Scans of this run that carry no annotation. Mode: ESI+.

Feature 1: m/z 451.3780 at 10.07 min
mz & intensity [%] \\
413.267 & 100 \\
451.377 & 37 \\
414.268 & 19 \\
301.133 & 5 \\

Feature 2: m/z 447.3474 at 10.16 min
mz & intensity [%] \\
447.345 & 100 \\
226.954 & 18 \\
242.934 & 11 \\
445.429 & 11 \\
191.106 & 10 \\
135.054 & 10 \\
243.934 & 10 \\
165.091 & 8 \\
203.106 & 8 \\
445.326 & 8 \\
445.366 & 8 \\
319.007 & 8 \\
308.894 & 7 \\
333.270 & 7 \\
427.344 & 7 \\
311.934 & 7 \\
181.113 & 7 \\
170.120 & 6 \\
160.124 & 6 \\
167.071 & 6 \\
433.401 & 6 \\
240.916 & 6 \\

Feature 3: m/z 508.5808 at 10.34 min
mz & intensity [%] \\
508.578 & 100 \\
226.959 & 7 \\
413.262 & 6 \\
467.352 & 5 \\
252.889 & 5 \\
257.271 & 5 \\
506.540 & 4 \\
254.287 & 4 \\
306.884 & 4 \\
423.284 & 4 \\
352.374 & 4 \\
415.783 & 4 \\
451.789 & 4 \\
184.886 & 4 \\
256.265 & 4 \\
285.322 & 4 \\
440.151 & 3 \\
410.334 & 3 \\
471.810 & 3 \\
506.401 & 3 \\
283.996 & 3 \\
419.296 & 3 \\

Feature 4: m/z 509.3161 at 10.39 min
mz & intensity [%] \\
509.315 & 100 \\
506.559 & 5 \\
270.314 & 4 \\
384.749 & 3 \\
453.789 & 3 \\
413.265 & 3 \\
507.566 & 3 \\
306.893 & 3 \\
491.323 & 3 \\
507.519 & 3 \\
414.263 & 2 \\
265.945 & 2 \\
506.803 & 2 \\
226.940 & 2 \\
469.354 & 2 \\
232.905 & 2 \\
242.289 & 2 \\
234.128 & 2 \\
308.851 & 2 \\
494.217 & 2 \\
507.450 & 2 \\
464.510 & 2 \\

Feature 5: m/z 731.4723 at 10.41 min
mz & intensity [%] \\
731.473 & 100 \\
361.198 & 38 \\
430.916 & 13 \\
226.950 & 10 \\
320.866 & 8 \\
413.263 & 8 \\
158.960 & 8 \\
417.264 & 7 \\
728.017 & 7 \\
683.247 & 7 \\
362.200 & 6 \\
126.024 & 6 \\
729.473 & 6 \\
416.234 & 6 \\
155.027 & 6 \\
487.335 & 6 \\
529.349 & 6 \\
236.148 & 5 \\
288.931 & 5 \\
375.197 & 5 \\
398.055 & 5 \\
702.457 & 5 \\

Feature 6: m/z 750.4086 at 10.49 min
mz & intensity [%] \\
709.380 & 100 \\
710.377 & 41 \\
711.376 & 31 \\
746.842 & 30 \\
747.839 & 26 \\
712.387 & 17 \\
748.515 & 13 \\
728.482 & 13 \\
313.094 & 13 \\
413.314 & 12 \\
713.399 & 11 \\
606.754 & 11 \\
277.174 & 11 \\
747.524 & 10 \\
748.624 & 10 \\
158.961 & 10 \\
435.333 & 10 \\
616.401 & 10 \\
724.030 & 9 \\
265.101 & 9 \\
317.164 & 9 \\
514.472 & 9 \\

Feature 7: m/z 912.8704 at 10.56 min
mz & intensity [%] \\
494.565 & 100 \\
495.568 & 32 \\
496.569 & 11 \\
497.570 & 7 \\
441.292 & 6 \\
226.955 & 6 \\
910.652 & 5 \\
213.944 & 5 \\
269.256 & 5 \\
230.004 & 5 \\
158.961 & 4 \\
331.208 & 4 \\
509.580 & 4 \\
774.677 & 4 \\
672.421 & 4 \\
201.041 & 4 \\
498.407 & 4 \\
503.325 & 4 \\
777.483 & 4 \\

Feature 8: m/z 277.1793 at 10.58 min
mz & intensity [%] \\
277.178 & 100 \\
141.053 & 8 \\
275.119 & 8 \\
244.043 & 7 \\
232.085 & 7 \\
219.168 & 7 \\
216.112 & 6 \\
162.911 & 6 \\
179.170 & 6 \\
194.891 & 6 \\
255.062 & 6 \\
254.065 & 5 \\
275.022 & 5 \\
275.223 & 5 \\
211.039 & 5 \\

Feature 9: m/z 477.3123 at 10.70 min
mz & intensity [%] \\
477.307 & 100 \\
475.312 & 85 \\
242.925 & 40 \\
475.349 & 38 \\
90.974 & 36 \\
132.145 & 36 \\
440.360 & 36 \\
130.076 & 33 \\
377.248 & 33 \\
140.959 & 32 \\
122.100 & 31 \\
377.944 & 31 \\
243.943 & 30 \\
474.455 & 30 \\
474.810 & 30 \\
475.396 & 30 \\
161.092 & 29 \\
242.280 & 29 \\
256.300 & 29 \\
419.240 & 29 \\
305.941 & 28 \\
441.300 & 28 \\

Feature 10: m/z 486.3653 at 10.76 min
mz & intensity [%] \\
486.361 & 100 \\
442.300 & 44 \\
484.487 & 32 \\
216.923 & 28 \\
483.543 & 22 \\
307.310 & 21 \\
342.333 & 21 \\
443.298 & 20 \\
482.548 & 18 \\
139.089 & 18 \\
294.940 & 18 \\
323.896 & 18 \\
352.895 & 18 \\
353.051 & 17 \\
400.376 & 17 \\
180.104 & 17 \\
353.809 & 17 \\
483.281 & 16 \\
358.019 & 15 \\
449.060 & 15 \\
287.103 & 15 \\
288.927 & 15 \\

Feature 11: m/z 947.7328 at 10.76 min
mz & intensity [%] \\
485.359 & 100 \\
486.366 & 25 \\
226.955 & 18 \\
438.493 & 15 \\
592.815 & 11 \\
494.569 & 11 \\
621.264 & 10 \\
819.577 & 10 \\
257.196 & 10 \\
813.826 & 10 \\
487.367 & 9 \\
741.773 & 9 \\
362.921 & 9 \\
579.271 & 9 \\
170.151 & 9 \\
424.205 & 9 \\
489.137 & 9 \\
746.927 & 9 \\
865.852 & 9 \\
441.303 & 8 \\
522.590 & 8 \\
582.408 & 8 \\

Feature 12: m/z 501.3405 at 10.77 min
mz & intensity [%] \\
226.951 & 100 \\
499.373 & 19 \\
252.877 & 16 \\
501.339 & 14 \\
362.926 & 12 \\
499.826 & 11 \\
456.841 & 11 \\
294.943 & 10 \\
499.412 & 9 \\
432.315 & 8 \\
296.932 & 8 \\
324.838 & 8 \\
498.574 & 8 \\
253.881 & 8 \\
431.058 & 8 \\
320.860 & 8 \\
275.164 & 7 \\
332.945 & 7 \\
430.909 & 7 \\
158.965 & 7 \\
424.025 & 7 \\
431.923 & 7 \\

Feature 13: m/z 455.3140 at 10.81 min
mz & intensity [%] \\
455.313 & 100 \\
453.525 & 11 \\
452.514 & 9 \\
453.342 & 7 \\
415.316 & 5 \\
152.173 & 4 \\
252.880 & 4 \\
453.292 & 4 \\
341.303 & 4 \\
272.986 & 4 \\
182.892 & 4 \\
189.125 & 4 \\
108.083 & 3 \\
297.046 & 3 \\
306.883 & 3 \\
451.392 & 3 \\
452.364 & 3 \\
158.967 & 3 \\
226.953 & 3 \\
315.158 & 3 \\
321.818 & 3 \\
388.873 & 3 \\

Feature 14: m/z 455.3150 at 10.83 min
mz & intensity [%] \\
455.311 & 100 \\
320.871 & 12 \\
452.533 & 12 \\
184.889 & 11 \\
341.130 & 8 \\
275.901 & 7 \\
255.012 & 7 \\
220.937 & 7 \\
453.292 & 6 \\
201.154 & 6 \\
453.533 & 6 \\
375.372 & 5 \\
290.127 & 5 \\
187.031 & 5 \\
316.156 & 5 \\
417.327 & 5 \\
261.167 & 5 \\
437.521 & 5 \\
453.505 & 5 \\
453.337 & 4 \\

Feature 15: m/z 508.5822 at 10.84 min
mz & intensity [%] \\
508.580 & 100 \\
374.882 & 10 \\
441.293 & 7 \\
506.565 & 7 \\
495.276 & 5 \\
434.848 & 5 \\
466.327 & 5 \\
505.312 & 4 \\
471.093 & 4 \\
226.952 & 4 \\
234.033 & 4 \\
348.336 & 4 \\
366.201 & 4 \\
442.303 & 4 \\
475.305 & 4 \\
280.872 & 4 \\
303.256 & 4 \\
380.374 & 4 \\
488.170 & 4 \\
503.468 & 4 \\
343.716 & 4 \\
252.883 & 4 \\

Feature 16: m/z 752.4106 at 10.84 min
mz & intensity [%] \\
709.377 & 100 \\
710.387 & 48 \\
226.953 & 41 \\
711.385 & 37 \\
713.381 & 19 \\
712.381 & 18 \\
456.320 & 12 \\
608.630 & 12 \\
693.355 & 11 \\
230.188 & 11 \\
498.443 & 11 \\
280.905 & 10 \\
413.935 & 10 \\
695.332 & 10 \\
446.862 & 10 \\
665.447 & 10 \\
689.499 & 9 \\
721.849 & 9 \\
224.905 & 9 \\
295.183 & 9 \\
545.360 & 9 \\
631.442 & 9 \\

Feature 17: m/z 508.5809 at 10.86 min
mz & intensity [%] \\
508.583 & 100 \\
506.565 & 15 \\
306.905 & 10 \\
492.554 & 10 \\
443.315 & 6 \\
256.252 & 6 \\
314.802 & 6 \\
431.468 & 5 \\
459.762 & 5 \\
186.077 & 5 \\
188.873 & 5 \\
334.870 & 5 \\
467.310 & 5 \\
284.305 & 5 \\
371.173 & 5 \\
381.804 & 5 \\
285.202 & 5 \\
315.827 & 5 \\
370.100 & 5 \\
437.933 & 5 \\
261.189 & 4 \\
409.243 & 4 \\

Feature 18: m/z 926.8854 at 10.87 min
mz & intensity [%] \\
494.566 & 100 \\
495.569 & 47 \\
226.955 & 28 \\
496.565 & 12 \\
922.994 & 8 \\
362.933 & 7 \\
726.568 & 7 \\
902.319 & 7 \\
521.259 & 7 \\
574.530 & 7 \\
503.277 & 6 \\
244.127 & 6 \\
923.897 & 6 \\
216.927 & 6 \\
495.653 & 6 \\
514.849 & 6 \\
380.914 & 6 \\
448.817 & 6 \\
481.553 & 6 \\
922.470 & 6 \\
465.210 & 6 \\
670.834 & 6 \\

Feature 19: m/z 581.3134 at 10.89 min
mz & intensity [%] \\
581.311 & 100 \\
549.285 & 25 \\
226.950 & 22 \\
539.348 & 12 \\
430.914 & 12 \\
465.221 & 11 \\
362.924 & 10 \\
466.213 & 10 \\
184.895 & 10 \\
548.338 & 10 \\
540.342 & 9 \\
163.084 & 8 \\
227.956 & 8 \\
451.217 & 8 \\
306.894 & 8 \\
268.284 & 8 \\
373.192 & 8 \\
554.278 & 7 \\
494.558 & 7 \\
235.128 & 7 \\
308.198 & 7 \\
284.318 & 7 \\

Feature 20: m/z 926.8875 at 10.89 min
mz & intensity [%] \\
494.565 & 100 \\
495.575 & 35 \\
226.952 & 20 \\
496.565 & 14 \\
496.590 & 11 \\
923.016 & 8 \\
653.736 & 8 \\
320.875 & 7 \\
149.032 & 7 \\
354.084 & 7 \\
319.267 & 7 \\
449.913 & 7 \\
624.752 & 7 \\
427.784 & 7 \\
231.062 & 6 \\
478.861 & 6 \\
655.549 & 6 \\
923.969 & 6 \\
268.291 & 6 \\
838.759 & 6 \\
650.671 & 6 \\
817.448 & 6 \\

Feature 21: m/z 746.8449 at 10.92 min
mz & intensity [%] \\
709.378 & 100 \\
746.846 & 36 \\
744.826 & 27 \\
710.380 & 22 \\
711.377 & 20 \\
226.948 & 19 \\
158.965 & 15 \\
495.554 & 13 \\
743.494 & 10 \\
473.120 & 9 \\
743.455 & 9 \\
325.337 & 8 \\
494.563 & 8 \\
301.138 & 8 \\
200.860 & 8 \\
276.132 & 8 \\
474.940 & 8 \\
744.291 & 8 \\
473.912 & 7 \\
744.763 & 7 \\
113.135 & 7 \\
114.003 & 7 \\

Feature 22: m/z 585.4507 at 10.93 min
mz & intensity [%] \\
585.447 & 100 \\
226.953 & 30 \\
362.924 & 21 \\
582.314 & 14 \\
582.404 & 12 \\
582.593 & 12 \\
446.881 & 12 \\
567.457 & 10 \\
344.860 & 10 \\
569.426 & 9 \\
583.440 & 9 \\
580.570 & 8 \\
140.966 & 8 \\
447.902 & 8 \\
582.906 & 8 \\
419.195 & 8 \\
485.367 & 8 \\
517.090 & 8 \\
556.290 & 8 \\
583.043 & 8 \\
421.897 & 7 \\
158.962 & 7 \\

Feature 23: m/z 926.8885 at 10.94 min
mz & intensity [%] \\
494.564 & 100 \\
495.566 & 37 \\
496.572 & 15 \\
924.023 & 11 \\
226.950 & 10 \\
456.323 & 8 \\
320.880 & 8 \\
663.850 & 8 \\
503.294 & 7 \\
313.267 & 7 \\
340.943 & 7 \\
388.854 & 7 \\
495.390 & 7 \\
160.959 & 7 \\
198.027 & 7 \\
420.802 & 7 \\
448.121 & 7 \\
586.513 & 7 \\
493.934 & 7 \\
495.501 & 7 \\
556.332 & 7 \\
762.285 & 7 \\

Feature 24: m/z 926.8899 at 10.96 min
mz & intensity [%] \\
494.566 & 100 \\
495.571 & 46 \\
496.572 & 16 \\
226.952 & 14 \\
924.565 & 10 \\
923.007 & 8 \\
202.118 & 6 \\
566.657 & 5 \\
857.809 & 5 \\
311.007 & 5 \\
284.178 & 5 \\
321.887 & 5 \\
492.346 & 5 \\
494.440 & 5 \\
630.498 & 5 \\
728.764 & 5 \\
417.315 & 5 \\
435.330 & 5 \\
448.341 & 5 \\
493.542 & 5 \\
923.998 & 5 \\
362.925 & 5 \\

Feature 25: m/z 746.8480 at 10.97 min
mz & intensity [%] \\
709.378 & 100 \\
746.851 & 38 \\
710.377 & 20 \\
693.340 & 14 \\
515.902 & 12 \\
699.502 & 12 \\
744.837 & 11 \\
743.482 & 11 \\
711.385 & 10 \\
495.600 & 10 \\
541.820 & 10 \\
270.961 & 9 \\
242.929 & 9 \\
475.393 & 9 \\
683.445 & 9 \\
158.963 & 8 \\
494.566 & 8 \\
744.494 & 8 \\
282.988 & 8 \\
518.572 & 8 \\
184.896 & 8 \\
369.235 & 8 \\

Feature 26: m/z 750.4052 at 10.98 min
mz & intensity [%] \\
709.378 & 100 \\
710.379 & 43 \\
711.376 & 37 \\
712.383 & 22 \\
226.951 & 16 \\
693.345 & 16 \\
746.855 & 13 \\
694.350 & 12 \\
747.854 & 10 \\
709.010 & 10 \\
748.863 & 10 \\
717.657 & 9 \\
318.872 & 8 \\
350.822 & 8 \\
153.051 & 8 \\
326.171 & 8 \\
388.856 & 8 \\
748.736 & 8 \\
413.178 & 8 \\
618.822 & 8 \\
635.419 & 8 \\
218.092 & 8 \\

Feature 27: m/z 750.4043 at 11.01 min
mz & intensity [%] \\
709.378 & 100 \\
711.379 & 49 \\
710.384 & 24 \\
747.841 & 18 \\
713.372 & 16 \\
712.380 & 12 \\
746.848 & 12 \\
750.408 & 12 \\
494.570 & 11 \\
495.571 & 11 \\
226.950 & 11 \\
681.951 & 8 \\
281.239 & 8 \\
488.799 & 7 \\
392.778 & 7 \\
229.078 & 7 \\
496.583 & 7 \\
693.346 & 7 \\
133.069 & 7 \\
158.960 & 7 \\
309.012 & 7 \\
292.950 & 7 \\

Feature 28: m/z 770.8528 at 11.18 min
mz & intensity [%] \\
226.952 & 100 \\
706.624 & 45 \\
498.902 & 29 \\
362.927 & 23 \\
158.964 & 18 \\
634.876 & 17 \\
770.841 & 15 \\
185.063 & 13 \\
566.881 & 12 \\
116.050 & 12 \\
249.093 & 11 \\
707.637 & 10 \\
421.227 & 10 \\
430.917 & 10 \\
508.572 & 10 \\
431.914 & 10 \\
252.877 & 9 \\
475.396 & 9 \\
387.178 & 9 \\
556.863 & 9 \\
736.619 & 9 \\
184.073 & 9 \\

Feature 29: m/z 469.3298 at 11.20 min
mz & intensity [%] \\
466.535 & 100 \\
469.331 & 92 \\
467.539 & 57 \\
200.947 & 8 \\
467.390 & 8 \\
226.952 & 7 \\
466.319 & 6 \\
466.848 & 6 \\
132.998 & 6 \\
401.106 & 6 \\
449.365 & 6 \\
135.053 & 5 \\
467.313 & 5 \\
171.004 & 5 \\
239.143 & 5 \\
177.085 & 5 \\
272.237 & 5 \\
429.243 & 5 \\
434.720 & 5 \\
237.153 & 5 \\
391.108 & 5 \\
467.362 & 5 \\

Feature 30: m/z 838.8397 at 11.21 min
mz & intensity [%] \\
226.952 & 100 \\
566.889 & 36 \\
702.866 & 32 \\
430.919 & 31 \\
362.930 & 23 \\
158.964 & 19 \\
706.627 & 18 \\
634.868 & 16 \\
498.905 & 14 \\
228.961 & 13 \\
218.204 & 12 \\
494.559 & 12 \\
294.936 & 11 \\
232.101 & 10 \\
478.531 & 10 \\
160.961 & 10 \\
311.256 & 10 \\
364.937 & 10 \\
629.553 & 10 \\
705.991 & 9 \\
232.899 & 9 \\
725.683 & 9 \\

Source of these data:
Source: Cyanobacteria
Instrument: maXis
Preparation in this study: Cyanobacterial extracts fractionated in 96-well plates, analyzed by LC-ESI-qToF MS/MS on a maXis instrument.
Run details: method: LC-ESI-qToF MS/MS, maXis
Title: Cyanobacteria
